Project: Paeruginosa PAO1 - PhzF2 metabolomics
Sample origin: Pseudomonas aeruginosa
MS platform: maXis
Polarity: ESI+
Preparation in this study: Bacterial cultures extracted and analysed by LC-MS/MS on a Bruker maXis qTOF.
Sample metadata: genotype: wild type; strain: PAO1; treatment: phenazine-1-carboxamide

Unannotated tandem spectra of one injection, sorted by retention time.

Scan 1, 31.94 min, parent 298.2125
mass	Abund %
145.0557	4
158.0609	7
159.0684	98
160.0737	17
172.0764	100
173.0813	23
174.0862	4
183.0682	4
184.0752	9
185.0818	5
186.0914	13
187.0965	4
198.0923	4
199.0969	6
200.1077	5
210.0906	6
228.1382	4
296.2019	6

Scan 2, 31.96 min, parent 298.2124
mass	Abund %
145.0555	6
158.0620	7
159.0685	97
159.1467	3
160.0743	20
172.0760	100
173.0829	29
174.0873	5
183.0730	3
184.0777	6
185.0838	4
186.0879	10
187.0903	4
198.0910	4
199.1013	3
210.0947	7
211.0979	4
296.2038	7

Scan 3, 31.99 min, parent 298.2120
mass	Abund %
82.0461	4
130.0629	6
158.0615	5
159.0686	79
160.0749	17
167.1230	4
172.0760	83
173.0829	32
174.0844	4
183.0668	6
184.0755	9
185.0835	9
186.0892	13
187.0967	4
198.0914	7
199.1016	6
296.1983	10
298.2164	100

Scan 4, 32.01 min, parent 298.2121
mass	Abund %
158.0603	15
159.0682	100
172.0767	60
173.0833	41
175.0682	10
176.0720	11
183.0661	19
184.0741	16
185.0796	15
186.2136	9
196.0787	15
197.0860	11
198.0961	11
199.1054	13
200.1033	13
210.0935	22
211.1016	14
213.1174	13

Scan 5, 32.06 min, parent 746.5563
mass	Abund %
184.0744	43
185.0733	8
199.1821	7
204.0863	8
265.2582	7
308.3025	6
336.9210	5
339.2931	5
341.3149	5
482.3272	7
605.5519	100
605.6321	6
606.5574	36
607.5488	10
608.5674	8

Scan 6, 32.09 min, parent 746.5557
mass	Abund %
153.1689	8
184.0737	23
185.0760	8
192.9761	7
200.9521	11
227.0838	9
265.2566	8
270.9798	7
308.2962	9
310.3113	9
331.2038	6
341.3058	18
366.1496	8
483.3961	6
603.5222	6
605.5520	100
606.5566	52
607.5625	17

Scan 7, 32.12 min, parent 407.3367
mass	Abund %
95.0875	10
98.9851	10
107.0851	8
113.0507	10
158.9562	8
175.0999	8
184.0746	100
185.0704	5
190.9978	8
264.2696	39
265.2780	17
331.3339	9
338.1037	11

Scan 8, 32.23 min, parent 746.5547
mass	Abund %
125.1352	8
158.9635	9
184.0721	69
185.0819	7
205.0928	8
264.2720	8
267.2767	8
283.0245	7
308.2952	10
339.2926	11
340.2896	7
343.3260	7
421.2549	7
421.2834	7
603.5405	8
605.5530	100
606.5552	45
607.5562	18

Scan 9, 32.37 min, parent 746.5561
mass	Abund %
111.1230	10
124.0170	11
125.0955	7
184.0733	51
200.9538	14
265.2524	13
294.9411	7
308.2974	13
309.2742	7
309.3196	8
310.3311	7
326.3260	7
339.2823	8
430.9628	8
604.5435	8
605.5516	100
606.5508	21
628.5324	8

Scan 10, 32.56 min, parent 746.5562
mass	Abund %
124.9996	9
135.0059	8
153.1662	7
167.1848	8
168.0729	7
184.0757	47
185.0817	10
198.9966	7
200.9541	10
200.9818	8
226.9501	17
265.2549	8
308.2978	11
341.3032	13
355.1046	7
371.2383	9
605.5507	100
606.5548	42

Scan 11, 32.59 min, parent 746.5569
mass	Abund %
95.0893	7
149.1327	8
153.1711	9
168.0600	7
184.0744	54
186.0805	9
200.9592	8
247.2428	8
265.2504	10
266.2539	10
308.2979	9
309.3153	11
311.2628	7
339.2941	11
482.3287	12
605.5502	100
606.5527	49
607.3615	8

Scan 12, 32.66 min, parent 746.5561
mass	Abund %
123.1150	8
135.0026	6
158.9611	10
184.0752	68
185.0786	6
200.9536	11
267.2776	11
268.9473	8
308.2963	20
317.2056	6
339.2865	13
430.9125	6
482.3306	7
483.3299	6
605.5486	100
606.5547	31
607.5560	15
680.8213	6

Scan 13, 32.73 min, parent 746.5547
mass	Abund %
95.0836	8
117.0925	17
132.9795	7
158.9631	8
166.1683	8
184.0730	57
185.0793	8
200.9510	8
267.2688	10
308.2929	13
310.3065	8
339.2959	7
341.3071	7
342.3093	7
605.5535	100
606.5572	45
607.5389	7
607.5762	9

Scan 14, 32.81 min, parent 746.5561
mass	Abund %
108.0876	5
135.0005	11
184.0748	32
200.9520	5
206.0854	5
249.2610	5
265.2444	8
270.9701	5
270.9995	5
308.2971	7
337.1068	5
339.2899	6
430.9133	5
447.3125	6
605.5524	100
606.5592	25
607.5644	16
608.5616	7

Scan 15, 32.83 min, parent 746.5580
mass	Abund %
109.1044	10
111.1184	13
135.1160	8
158.9614	7
168.0707	9
184.0755	47
184.1039	8
195.1534	9
200.9512	12
266.2525	8
269.1728	8
294.9429	10
298.0895	7
308.2906	14
605.5506	100
606.5569	43
607.5598	17
608.5397	8

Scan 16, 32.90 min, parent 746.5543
mass	Abund %
124.0169	7
141.1589	7
158.9662	7
159.9652	8
184.0745	54
200.9538	7
204.0919	7
249.2608	8
265.2558	10
267.2696	8
286.1780	8
464.3069	7
535.2304	7
604.2791	7
605.5496	100
606.5559	43
607.5505	14
707.5333	8

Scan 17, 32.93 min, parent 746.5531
mass	Abund %
109.1007	8
137.1306	6
158.9637	6
184.0744	52
185.0752	9
200.9528	11
245.2339	7
265.2507	10
267.2640	16
308.2944	6
310.3091	5
339.2945	12
340.2964	5
341.3032	5
464.3076	5
605.5500	100
606.5524	39
607.5609	9

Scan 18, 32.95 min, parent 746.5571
mass	Abund %
97.1048	7
123.1149	7
155.0074	7
167.1153	7
181.0911	7
183.9628	8
184.0737	44
185.0702	7
200.9532	10
265.2540	18
267.2690	12
308.2920	12
339.2933	19
561.4604	8
603.5421	7
605.5486	100
606.5527	53
607.5642	14

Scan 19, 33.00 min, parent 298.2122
mass	Abund %
93.0510	7
97.0618	8
115.9657	7
121.9529	10
133.0988	8
144.0868	7
144.1059	7
159.0665	31
160.0749	9
168.0829	11
169.0825	16
172.0755	28
173.0826	16
184.0772	56
185.0837	48
186.0913	18
198.0935	26
298.2162	100

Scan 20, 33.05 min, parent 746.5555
mass	Abund %
124.0191	6
184.0753	38
200.0586	6
200.9483	7
267.2693	4
308.2979	16
309.3027	9
310.3239	6
313.2697	7
315.0000	7
325.2779	6
339.2932	8
552.2603	6
605.5507	100
605.9376	6
606.5560	37
607.5570	12
608.5740	5

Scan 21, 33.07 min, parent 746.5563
mass	Abund %
117.0883	7
135.1160	7
149.1355	9
184.0733	44
204.0864	10
227.1978	8
249.2579	9
265.2538	29
265.9594	8
267.2796	9
309.2966	7
310.3065	7
333.2044	8
446.2973	9
605.5506	100
606.5542	54
607.5560	16
608.5298	9

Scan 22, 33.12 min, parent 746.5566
mass	Abund %
95.0876	6
137.1394	6
150.1448	6
158.9689	8
164.0122	6
177.1080	7
184.0749	58
185.0773	6
277.1152	8
308.2954	12
333.2007	6
339.2920	15
473.8954	7
603.5379	8
605.5510	100
606.5532	54
607.5591	18
608.5576	6

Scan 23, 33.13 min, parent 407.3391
mass	Abund %
91.0556	8
125.0011	17
135.0019	6
184.0740	100
185.0750	5
186.0863	7
204.9593	6
264.2687	57
265.2703	12
279.2742	8
405.1896	7

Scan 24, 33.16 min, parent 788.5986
mass	Abund %
158.9688	12
184.0746	100
185.0763	14
195.1254	7
200.9591	7
226.9525	4
338.2720	7
382.8365	6
503.5184	6

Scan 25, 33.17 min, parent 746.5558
mass	Abund %
115.0787	7
132.9726	8
135.1158	7
143.0836	7
158.9796	8
184.0755	40
186.0807	7
200.9509	20
227.1734	7
267.2679	9
270.9786	13
339.2931	10
446.2989	8
545.2682	8
576.4910	8
605.5505	100
606.5531	31
607.5595	14

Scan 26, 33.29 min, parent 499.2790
mass	Abund %
155.1341	9
158.9643	14
169.0501	13
183.1006	80
184.0990	13
187.0578	28
211.1302	23
226.9546	15
329.1564	58
330.1617	13
339.2900	12
353.2306	100
354.2333	44
355.2421	10
357.1925	22
395.2454	11
441.2495	11
459.2476	16

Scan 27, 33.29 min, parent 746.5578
mass	Abund %
121.0982	6
125.0066	6
125.0933	6
135.0040	7
184.0754	46
195.0034	9
200.9615	6
249.2642	7
265.2516	10
304.8943	6
338.0127	6
339.2972	7
341.9319	6
440.2587	7
466.3209	6
605.5505	100
606.5582	49
607.5506	14

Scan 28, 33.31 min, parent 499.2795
mass	Abund %
90.9760	4
105.0680	4
158.9640	21
165.0554	5
169.0488	18
183.1007	43
184.1012	11
187.0584	8
211.1307	24
226.9536	9
232.9704	5
329.1593	50
330.1635	18
331.1786	8
353.2303	100
354.2360	9
357.1887	35
459.2533	13

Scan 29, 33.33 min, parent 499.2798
mass	Abund %
158.9646	14
160.9631	8
169.0452	23
183.1001	86
184.1022	11
187.0612	9
188.0634	8
211.1300	24
226.9545	14
329.1580	80
330.1590	20
339.2895	10
353.2303	100
354.2400	19
357.1870	20
357.2992	9
459.2541	11
499.2871	77

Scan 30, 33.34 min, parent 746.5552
mass	Abund %
109.1028	17
133.0851	8
135.0027	7
136.1209	9
138.1443	8
168.0705	9
184.0735	72
200.9527	11
308.2993	16
309.2967	10
339.2855	11
369.2377	8
409.1656	8
419.2825	8
605.5513	100
606.5542	57
607.5545	17
744.5197	8

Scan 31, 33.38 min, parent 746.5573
mass	Abund %
95.0855	9
104.1101	8
149.1377	7
184.0737	61
200.9529	7
265.2517	7
268.2696	6
268.9495	7
308.2981	13
312.3093	7
326.3112	7
335.1814	7
339.2914	17
366.1378	7
522.3274	7
605.5516	100
606.5562	25
607.5515	15

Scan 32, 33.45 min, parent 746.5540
mass	Abund %
143.1408	7
184.0744	42
200.9500	12
204.0890	7
216.0652	6
264.9321	6
267.2720	8
270.9815	5
310.3103	7
311.3227	6
340.2967	6
341.2963	11
341.3287	7
482.3105	13
482.3600	6
605.5514	100
606.5538	55
607.5514	18

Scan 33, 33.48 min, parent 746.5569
mass	Abund %
124.0168	5
135.0003	5
184.0734	46
185.0866	4
186.0876	4
265.2470	12
267.2719	7
294.9459	9
308.2964	7
310.3090	6
311.3297	5
339.2902	5
342.3064	5
580.5370	6
605.5500	100
606.4951	5
606.5509	38
607.5554	10

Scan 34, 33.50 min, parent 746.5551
mass	Abund %
138.0577	5
146.0000	5
155.0174	6
184.0727	57
200.9527	7
266.2656	11
267.2650	12
270.9767	6
308.3021	8
339.2903	7
409.1531	6
464.3199	5
482.3275	8
529.3305	5
605.5488	100
606.5533	28
607.5528	8
608.0627	5

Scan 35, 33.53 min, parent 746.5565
mass	Abund %
123.1150	7
135.0003	7
136.9642	8
138.0558	8
142.0248	9
184.0742	59
185.0785	10
200.9528	12
247.2367	7
265.2544	11
266.2581	7
308.2964	9
310.3096	7
339.2833	7
604.3961	8
605.5508	100
606.5545	43
607.5423	19

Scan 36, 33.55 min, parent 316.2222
mass	Abund %
120.0480	8
144.0460	9
145.0504	9
158.0591	6
159.0685	100
160.0720	21
162.0571	31
172.0508	8
172.0779	38
173.0822	12
175.0632	7
176.0752	7
186.0940	23
187.0956	8
228.1458	7
243.1677	7
298.2148	8
314.2101	7

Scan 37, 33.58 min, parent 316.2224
mass	Abund %
144.0417	7
159.0687	100
160.0711	12
162.0564	19
163.0605	8
172.0782	31
173.0825	10
175.0630	7
186.0934	15
187.0962	4
188.0592	4
189.0763	4
198.0890	4
200.1069	8
214.1290	4
230.1562	4
256.1640	4
298.2187	7

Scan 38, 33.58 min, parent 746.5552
mass	Abund %
95.0894	6
125.0042	7
135.0049	6
141.1613	6
157.1215	7
168.0653	6
184.0745	43
200.9510	11
265.2536	11
310.3167	9
339.2898	17
339.3736	7
341.3018	17
482.3264	8
605.5467	100
606.5566	47
607.5497	23
608.5389	9

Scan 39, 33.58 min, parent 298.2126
mass	Abund %
132.0868	8
145.0514	9
159.0684	23
160.0711	7
168.0804	14
172.0777	52
173.0745	8
174.0884	10
184.0755	69
184.9055	8
185.0839	100
186.0889	31
198.0955	13
210.1180	9
212.1144	9
240.2215	8
265.0325	9
283.0281	9

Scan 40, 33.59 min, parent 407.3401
mass	Abund %
97.1010	7
105.1189	8
107.0810	7
118.1578	8
135.0011	19
184.0745	100
185.0770	5
264.2690	41
265.2713	17
271.1989	7
343.1975	7
345.8806	7
404.4372	9
405.2120	7

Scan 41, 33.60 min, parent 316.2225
mass	Abund %
120.0467	4
144.0481	9
146.0577	6
158.0572	4
159.0691	84
160.0710	10
162.0559	26
163.0636	4
172.0766	22
173.0840	7
175.0641	6
176.0670	5
186.0922	20
200.1058	5
214.1223	9
228.1365	5
298.2164	11
316.2271	100

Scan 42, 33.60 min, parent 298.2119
mass	Abund %
158.0624	5
159.0683	25
160.0742	7
161.0840	5
162.0559	5
168.0802	9
170.0611	8
172.0767	17
173.0804	5
184.0760	100
185.0829	83
186.0893	24
187.0916	6
198.0916	13
199.0991	8
200.0915	5
212.1037	6
247.1679	5

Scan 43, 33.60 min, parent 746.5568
mass	Abund %
109.1006	6
149.1328	7
158.9636	5
180.1880	6
184.0733	59
200.9504	9
226.9562	6
247.2480	10
265.2519	7
267.2694	6
291.1539	6
293.2068	6
299.0028	5
605.4082	6
605.5502	100
606.5505	32
607.5530	10
609.5641	6

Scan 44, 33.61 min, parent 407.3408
mass	Abund %
125.0016	8
135.0025	11
135.1181	7
184.0746	100
264.2696	40
265.2729	10
274.1340	6
293.9699	7
370.3041	6

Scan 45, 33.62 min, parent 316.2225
mass	Abund %
116.0505	3
120.0438	4
130.0653	4
144.0441	6
159.0685	100
160.0709	15
162.0563	54
163.0563	6
172.0765	23
173.0818	8
175.0633	4
176.0752	4
186.0921	16
214.1236	6
242.1615	5
270.1859	5
298.2178	13
299.2146	4

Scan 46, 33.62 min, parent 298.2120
mass	Abund %
89.0574	4
124.1166	4
155.0869	4
159.0679	50
161.0816	5
168.0811	11
170.0950	5
172.0754	41
173.0838	13
184.0761	68
185.0842	100
186.0902	37
187.0932	8
198.0942	12
199.0977	5
212.1026	5
213.1085	4
240.1415	5

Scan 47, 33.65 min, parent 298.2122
mass	Abund %
109.1007	5
144.0391	4
158.0609	6
159.0690	36
160.0746	5
168.0812	17
171.1027	4
172.0757	27
173.0846	10
182.0952	4
184.0758	100
185.0838	95
186.0905	47
187.0937	6
198.0905	17
200.1033	8
212.1068	4
214.1261	5

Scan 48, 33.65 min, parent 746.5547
mass	Abund %
99.1197	7
184.0744	72
186.0836	7
265.2539	11
266.2576	14
268.2762	11
270.9847	21
308.2905	14
336.9239	12
341.3061	12
421.2922	9
435.2204	8
493.2071	8
578.7756	8
605.5530	100
606.5540	73
607.5587	19
608.5620	11

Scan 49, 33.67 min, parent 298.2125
mass	Abund %
93.0721	4
159.0683	29
160.0755	8
168.0802	20
172.0771	45
173.0808	7
182.0934	5
184.0769	74
184.9865	3
185.0840	100
186.0917	34
198.0941	11
199.0987	8
200.1032	3
214.1273	4
230.8655	3
254.1502	3
268.0155	3

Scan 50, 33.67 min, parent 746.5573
mass	Abund %
109.0985	7
124.0168	7
184.0739	98
185.0757	16
200.9526	10
250.2567	7
266.2529	7
267.2625	11
308.2951	21
310.2976	8
339.2870	9
368.2523	8
426.7661	8
455.7578	8
605.5512	100
605.6578	12
606.5525	38
607.5582	20

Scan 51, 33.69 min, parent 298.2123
mass	Abund %
120.0501	6
130.0702	6
131.0764	6
143.0885	6
145.0527	8
159.0678	71
160.0753	7
168.0830	11
172.0774	41
173.0809	14
184.0773	100
185.0842	89
186.0914	16
187.0982	8
198.0923	9
200.1052	8
214.1231	9
256.1704	6

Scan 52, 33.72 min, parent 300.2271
mass	Abund %
94.0628	6
131.0879	7
146.0579	10
158.0617	14
159.0693	91
159.1219	6
160.0708	20
161.0742	8
168.0827	18
172.0778	47
173.0824	17
175.0580	6
184.0764	68
185.0840	57
186.0900	28
187.0951	12
198.0935	8
298.2184	100

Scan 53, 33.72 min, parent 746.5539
mass	Abund %
124.0148	5
135.0022	7
137.1389	5
149.1330	6
158.9630	5
184.0748	36
200.9538	9
274.1015	6
308.2949	13
339.2916	8
340.2945	8
457.8281	5
492.4879	5
603.5467	5
605.5479	100
605.7371	5
606.5510	46
608.5494	8

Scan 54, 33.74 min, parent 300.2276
mass	Abund %
109.1020	5
128.0528	4
146.0586	7
159.0688	100
160.0741	9
161.0757	8
168.0781	7
172.0765	67
173.0817	24
174.0878	9
184.0760	43
185.0834	33
186.0924	14
187.0974	5
198.0932	7
214.1280	7
215.1166	5
298.2187	38

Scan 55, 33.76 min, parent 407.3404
mass	Abund %
135.0056	9
141.1142	7
151.1112	7
184.0745	100
185.0788	16
241.7775	6
264.2708	31
265.2701	13
266.2870	10
328.7694	7
334.1742	7
335.2692	8
339.1908	6
365.1383	8

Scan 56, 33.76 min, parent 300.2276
mass	Abund %
118.0649	5
140.0131	3
150.0814	3
158.0615	5
159.0682	100
160.0742	7
170.0690	3
172.0768	53
173.0819	16
174.0883	6
184.0766	8
185.0851	7
186.0902	15
188.0998	4
200.1175	5
214.1271	11
297.2040	3
298.2181	17

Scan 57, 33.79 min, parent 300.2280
mass	Abund %
89.0404	4
132.0844	4
144.0851	4
145.0558	3
158.0599	4
159.0692	100
160.0724	18
160.9907	3
161.0714	5
172.0756	70
173.0816	23
174.0940	5
184.0725	9
185.0822	13
186.0945	12
215.1221	6
242.1593	4
298.2191	11

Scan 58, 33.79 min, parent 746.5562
mass	Abund %
109.1006	9
135.0049	9
184.0745	67
193.1914	8
267.2690	13
270.9816	13
274.0846	8
284.1095	7
308.2929	39
321.2342	8
341.3027	12
376.2896	10
405.0731	9
472.9084	8
482.3148	10
605.5486	100
606.5530	45
607.5558	14

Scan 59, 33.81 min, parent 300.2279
mass	Abund %
97.0638	4
145.0506	11
146.0602	4
147.0688	5
159.0691	100
160.0712	11
161.0782	6
172.0761	44
173.0830	18
174.0927	5
184.0780	6
185.0819	12
186.0914	10
187.1130	4
200.1076	6
214.1227	6
257.1356	6
298.2121	9

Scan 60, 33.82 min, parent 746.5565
mass	Abund %
165.1728	6
184.0743	34
265.2528	8
266.2446	6
267.2698	8
268.2682	6
270.9763	8
283.2557	5
294.9391	6
309.3003	14
316.1868	5
336.9189	7
350.9320	5
493.1983	6
605.5497	100
606.5491	59
607.5526	14
609.2407	6

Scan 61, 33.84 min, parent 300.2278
mass	Abund %
128.0661	7
145.0526	6
159.0686	100
160.0762	22
161.0786	7
172.0782	46
173.0807	16
183.0956	6
186.0929	18
202.1110	7
214.1208	7
270.1780	14
298.2190	14

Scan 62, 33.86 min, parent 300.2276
mass	Abund %
133.0896	13
135.1112	15
145.0510	16
159.0699	100
160.0742	40
161.0791	12
172.0755	55
173.0848	20
184.0776	11
186.0906	11
207.8816	13
214.1231	20
298.2165	12

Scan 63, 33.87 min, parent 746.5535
mass	Abund %
109.1006	8
121.0980	9
126.1383	8
135.0061	8
136.1138	9
184.0745	55
200.9530	9
209.1191	9
265.2514	10
266.2513	8
303.0842	9
308.2971	15
309.3297	8
339.2959	9
421.2828	8
605.5496	100
606.5533	92
607.5599	17

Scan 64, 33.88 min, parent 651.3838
mass	Abund %
127.0370	15
129.0559	32
147.0629	47
153.0562	14
153.1293	34
154.1300	14
159.0656	14
165.0757	15
171.1389	100
172.1398	14
173.0850	13
189.1533	13
213.0780	13
226.9527	16
239.0923	53
257.1036	34
275.1160	31
293.1217	30

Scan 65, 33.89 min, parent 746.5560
mass	Abund %
109.0967	6
131.0902	6
137.1484	6
163.1503	8
184.0734	48
249.2486	6
265.2519	6
267.2689	9
308.2970	12
339.9789	7
341.3090	7
407.9364	6
603.5312	8
605.5516	100
606.5544	48
607.5569	8
608.5628	8
706.3237	6

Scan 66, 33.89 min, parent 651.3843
mass	Abund %
111.0450	22
113.0619	9
129.0557	55
147.0671	21
148.0715	10
153.0554	15
153.1283	56
171.0664	21
171.1392	100
172.1414	11
189.1481	14
190.1477	14
195.0687	13
239.0923	38
257.1037	30
275.1137	16
276.1172	15
293.1246	37

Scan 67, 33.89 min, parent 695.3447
mass	Abund %
95.0838	6
175.0765	6
190.0211	6
226.9498	4
251.0525	14
265.2661	6
284.9068	5
288.9239	6
321.0461	6
336.9280	7
366.2945	6
385.2352	7
386.2411	6
504.2288	7
509.3766	6
525.2285	100
526.2308	22
543.2515	9

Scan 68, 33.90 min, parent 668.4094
mass	Abund %
111.0456	18
129.0563	39
135.1168	26
138.0566	24
147.0661	42
153.1284	56
171.1386	100
186.0789	17
189.1497	32
239.0922	22
257.1053	20
264.2711	28
275.1158	17
293.1226	23
315.1024	31
381.2638	50
503.2466	23
527.3193	19

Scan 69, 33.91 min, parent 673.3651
mass	Abund %
147.0634	4
153.1288	3
168.0679	4
169.0425	3
173.1452	4
211.1302	10
315.1051	61
316.1105	11
333.1179	6
357.1859	6
381.2624	100
382.2650	15
383.2647	5
503.2469	47
504.2533	12
527.3206	48
528.3228	18
529.3285	5

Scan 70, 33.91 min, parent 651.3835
mass	Abund %
111.0447	18
129.0557	43
135.1189	13
147.0651	36
153.0548	23
153.1281	79
157.0501	13
171.0656	25
171.1392	100
172.1412	16
183.0667	14
189.1510	14
201.0768	16
239.0923	55
257.1031	26
275.1144	24
293.1259	52
294.1263	13

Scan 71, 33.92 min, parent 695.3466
mass	Abund %
173.1165	6
189.0217	5
211.0905	5
216.9254	4
233.1857	4
244.8603	4
251.0484	9
282.0656	6
350.3549	5
525.2288	100
525.3039	5
526.2343	31
527.2350	10
543.2484	5

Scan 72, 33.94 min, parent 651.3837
mass	Abund %
111.0449	29
129.0557	49
135.1177	13
147.0652	43
153.0553	23
153.1277	99
154.1314	15
157.0515	15
171.0658	26
171.1390	100
172.1422	27
189.1489	32
201.0741	23
239.0915	54
257.1007	20
275.1136	35
293.1241	57
294.1259	14

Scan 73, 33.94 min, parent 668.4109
mass	Abund %
111.0445	10
129.0560	30
135.1182	13
138.0560	15
147.0657	21
153.0552	11
153.1283	40
154.1318	11
171.1385	100
172.1417	16
189.1487	29
239.0927	24
257.1023	10
275.1129	14
315.1064	17
381.2617	38
503.2466	14
527.3205	20

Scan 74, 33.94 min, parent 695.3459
mass	Abund %
177.0156	3
189.0161	5
215.1104	6
226.9457	5
251.0465	4
252.0623	6
525.2278	100
526.2345	29
527.2342	17
528.2454	9
529.7241	5
